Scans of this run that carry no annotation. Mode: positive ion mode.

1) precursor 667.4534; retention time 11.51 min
DOMINANT (> 30 %): m/z 667.7906, 667.4548
INTERMEDIATE (10–30 %): m/z 667.1061, 666.7688
MINOR (≤ 10 %): m/z 667.6926, 666.6869

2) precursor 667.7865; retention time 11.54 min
DOMINANT (> 30 %): m/z 667.7897
MINOR (≤ 10 %): m/z 651.4340, 311.2938

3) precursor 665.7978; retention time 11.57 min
DOMINANT (> 30 %): m/z 663.4567, 651.4301, 505.3357, 438.2869, 423.2665, 409.7669, 351.2262, 311.2924, 207.0228

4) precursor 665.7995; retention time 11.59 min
DOMINANT (> 30 %): m/z 663.4689, 652.0884, 621.4195, 505.3302, 468.3124, 452.2882, 447.2934, 438.2895, 394.2398, 389.2524, 380.7492

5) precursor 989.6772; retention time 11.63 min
DOMINANT (> 30 %): m/z 989.6768
MINOR (≤ 10 %): m/z 986.6827, 649.4242, 157.1246

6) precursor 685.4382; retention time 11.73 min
DOMINANT (> 30 %): m/z 685.4376
MINOR (≤ 10 %): m/z 523.4702, 517.4213, 495.4403, 489.3891, 468.4159, 467.4114, 440.3884, 439.3813, 433.3286, 412.3512, 411.3500, 384.3208, 183.1724, 155.1423, 95.0828

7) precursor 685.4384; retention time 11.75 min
DOMINANT (> 30 %): m/z 685.4380
MINOR (≤ 10 %): m/z 682.4547, 523.4783, 517.4182, 497.2722, 496.4523, 495.4392, 467.4099, 461.3600, 439.3797, 433.3289, 412.3519, 411.3511, 383.3055, 155.1429

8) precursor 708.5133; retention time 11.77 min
DOMINANT (> 30 %): m/z 664.4584, 663.4554, 608.3967, 607.3919, 551.3280, 495.2677
INTERMEDIATE (10–30 %): m/z 552.3307, 496.2737
MINOR (≤ 10 %): m/z 705.4678, 665.4562, 609.4021, 553.3268, 497.2749, 440.2086, 439.2029, 383.1416

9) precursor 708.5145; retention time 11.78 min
DOMINANT (> 30 %): m/z 664.4573, 663.4526, 608.3945, 607.3900, 552.3301, 551.3279, 495.2674
INTERMEDIATE (10–30 %): m/z 665.4656, 609.4017, 496.2661, 439.2027
MINOR (≤ 10 %): m/z 705.4482, 553.3326, 497.2743, 440.2021, 411.3506

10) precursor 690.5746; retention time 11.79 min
DOMINANT (> 30 %): m/z 690.5735, 687.4473
INTERMEDIATE (10–30 %): m/z 688.4487, 687.1364, 495.4438, 467.4102, 439.3780, 433.3292, 411.3473
MINOR (≤ 10 %): m/z 687.8043, 686.4380, 545.4568, 524.4773, 523.4711, 517.4261, 489.3944, 461.3586, 412.3519, 405.2962, 383.3156, 239.2365, 155.1422

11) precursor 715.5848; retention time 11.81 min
DOMINANT (> 30 %): m/z 715.5860
MINOR (≤ 10 %): m/z 713.4444, 521.4578, 493.4226, 487.3788, 439.3749, 437.3669, 433.3355, 411.3435

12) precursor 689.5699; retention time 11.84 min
DOMINANT (> 30 %): m/z 689.5701
INTERMEDIATE (10–30 %): m/z 687.4685, 687.1367, 686.8027, 686.4471
MINOR (≤ 10 %): m/z 687.8023, 686.1151, 551.5031, 545.4520, 524.4733, 523.4742, 496.4503, 495.4469, 467.4090, 461.3590, 440.3808, 439.3817, 433.3299, 412.3503, 411.3503, 211.2084, 127.1099

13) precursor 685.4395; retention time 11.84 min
DOMINANT (> 30 %): m/z 685.4387, 411.3503
INTERMEDIATE (10–30 %): m/z 495.4372, 439.3808, 433.3331
MINOR (≤ 10 %): m/z 683.4344, 551.5058, 524.4760, 523.4779, 467.4051, 461.3637, 440.3737, 412.3463, 383.3185, 99.0784

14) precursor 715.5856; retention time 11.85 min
DOMINANT (> 30 %): m/z 715.5856
MINOR (≤ 10 %): m/z 712.4763, 577.5168, 572.4677, 571.4609, 549.4965, 543.4429, 521.4520, 515.4072, 493.4300, 439.3804, 437.3601, 433.3289, 412.3490, 411.3457

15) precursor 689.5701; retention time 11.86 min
DOMINANT (> 30 %): m/z 689.5707
INTERMEDIATE (10–30 %): m/z 687.4700, 687.1376, 686.7993
MINOR (≤ 10 %): m/z 687.8071, 686.4465, 686.1249, 573.4846, 552.5073, 551.5053, 545.4527, 523.4722, 495.4443, 467.4107, 461.3634, 440.3840, 439.3778, 433.3302, 412.3505, 411.3455, 383.3177, 127.1094

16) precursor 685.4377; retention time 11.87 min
DOMINANT (> 30 %): m/z 685.4343, 439.3785, 411.3480
INTERMEDIATE (10–30 %): m/z 573.4866, 551.5034, 545.4596, 523.4669, 495.4380, 467.4066, 433.3335, 383.3155
MINOR (≤ 10 %): m/z 683.4396, 524.4703, 517.4205, 461.3702, 440.3815, 438.2840, 409.2695

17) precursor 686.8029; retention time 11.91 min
DOMINANT (> 30 %): m/z 686.8016, 551.5033, 433.3289, 411.3467
INTERMEDIATE (10–30 %): m/z 573.4825, 552.5117, 461.3618, 439.3819, 412.3511, 383.3173
MINOR (≤ 10 %): m/z 523.4728, 517.4269, 496.3239, 467.4087, 462.3607, 440.3868, 438.2822, 434.3370, 405.2963, 384.3212, 239.2385, 99.0787

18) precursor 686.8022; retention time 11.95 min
DOMINANT (> 30 %): m/z 686.8021, 551.5052, 433.3325, 411.3469
INTERMEDIATE (10–30 %): m/z 573.4907, 552.5124, 523.4719, 439.3770, 434.3268, 412.3501, 405.2993, 383.3183, 239.2367
MINOR (≤ 10 %): m/z 684.4498, 574.4871, 545.4532, 495.4411, 461.3635, 440.3834, 413.3536, 109.1005, 99.0806

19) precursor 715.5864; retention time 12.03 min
DOMINANT (> 30 %): m/z 715.5849
MINOR (≤ 10 %): m/z 600.5062, 599.5066, 577.5232, 522.4597, 459.3481, 438.3658, 437.3672, 434.3282, 433.3245, 412.3502, 411.3484

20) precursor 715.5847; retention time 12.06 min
DOMINANT (> 30 %): m/z 715.5853
MINOR (≤ 10 %): m/z 600.5096, 599.5001, 579.5255, 578.5257, 577.5219, 571.4689, 465.3893, 459.3455, 438.3661, 437.3594, 434.3369, 433.3291, 412.3526, 411.3441

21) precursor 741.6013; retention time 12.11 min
DOMINANT (> 30 %): m/z 741.6025
INTERMEDIATE (10–30 %): m/z 437.3614
MINOR (≤ 10 %): m/z 626.5145, 603.5351, 459.3466, 439.3745, 438.3681

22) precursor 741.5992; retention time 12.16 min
DOMINANT (> 30 %): m/z 741.5996
INTERMEDIATE (10–30 %): m/z 459.3401, 437.3659
MINOR (≤ 10 %): m/z 603.5348, 438.3725

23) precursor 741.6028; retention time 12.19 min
DOMINANT (> 30 %): m/z 741.6017
INTERMEDIATE (10–30 %): m/z 459.3477, 437.3641
MINOR (≤ 10 %): m/z 625.5203, 604.5349, 603.5366, 438.3695, 71.0850

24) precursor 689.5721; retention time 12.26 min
DOMINANT (> 30 %): m/z 689.5703
INTERMEDIATE (10–30 %): m/z 383.3157
MINOR (≤ 10 %): m/z 686.4420, 602.5273, 601.5175, 581.5402, 580.5269, 579.5385, 433.3292, 412.3452, 411.3507, 406.3044, 405.2962, 384.3214, 239.2354, 95.0853

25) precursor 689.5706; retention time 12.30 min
DOMINANT (> 30 %): m/z 689.5688
INTERMEDIATE (10–30 %): m/z 579.5333, 383.3192
MINOR (≤ 10 %): m/z 686.4525, 602.5194, 601.5172, 581.5375, 580.5416, 434.3384, 433.3301, 412.3534, 411.3455, 406.3019, 405.2986, 384.3206, 239.2362, 97.1007

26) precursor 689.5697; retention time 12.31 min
DOMINANT (> 30 %): m/z 689.5703
INTERMEDIATE (10–30 %): m/z 579.5335, 383.3143
MINOR (≤ 10 %): m/z 686.4456, 602.5209, 601.5181, 581.5345, 580.5440, 434.3329, 433.3322, 412.3498, 411.3466, 406.2926, 405.2965, 384.3193, 239.2351

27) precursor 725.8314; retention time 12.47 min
DOMINANT (> 30 %): m/z 725.8302
INTERMEDIATE (10–30 %): m/z 686.4393
MINOR (≤ 10 %): m/z 722.4760, 685.4360, 438.2837

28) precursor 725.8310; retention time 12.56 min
DOMINANT (> 30 %): m/z 725.8325
INTERMEDIATE (10–30 %): m/z 685.4321
MINOR (≤ 10 %): m/z 686.4341, 625.5229, 563.3785, 525.3470, 467.3141, 409.2657, 148.9990

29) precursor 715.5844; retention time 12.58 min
DOMINANT (> 30 %): m/z 715.5848
MINOR (≤ 10 %): m/z 628.5255, 627.5380, 612.4094, 606.5551, 605.5483, 554.3630, 496.3331, 467.3114, 438.2870, 433.3258, 432.3258, 431.3107, 412.3476, 411.3484, 410.3394, 409.3324, 265.2508, 97.1020

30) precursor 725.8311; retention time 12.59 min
DOMINANT (> 30 %): m/z 725.8298
INTERMEDIATE (10–30 %): m/z 685.4359
MINOR (≤ 10 %): m/z 723.4956, 686.4455, 625.5241, 603.5410, 496.3286, 438.7866, 380.2487

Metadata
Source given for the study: food metagenome
Acquired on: maXis
Preparation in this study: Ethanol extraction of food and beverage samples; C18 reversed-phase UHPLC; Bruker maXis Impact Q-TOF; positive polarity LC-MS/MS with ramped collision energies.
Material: food and beverage
Method: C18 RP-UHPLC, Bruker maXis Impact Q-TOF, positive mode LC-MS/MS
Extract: ethanol
Data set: Global Foodomics dataset 3500
MassIVE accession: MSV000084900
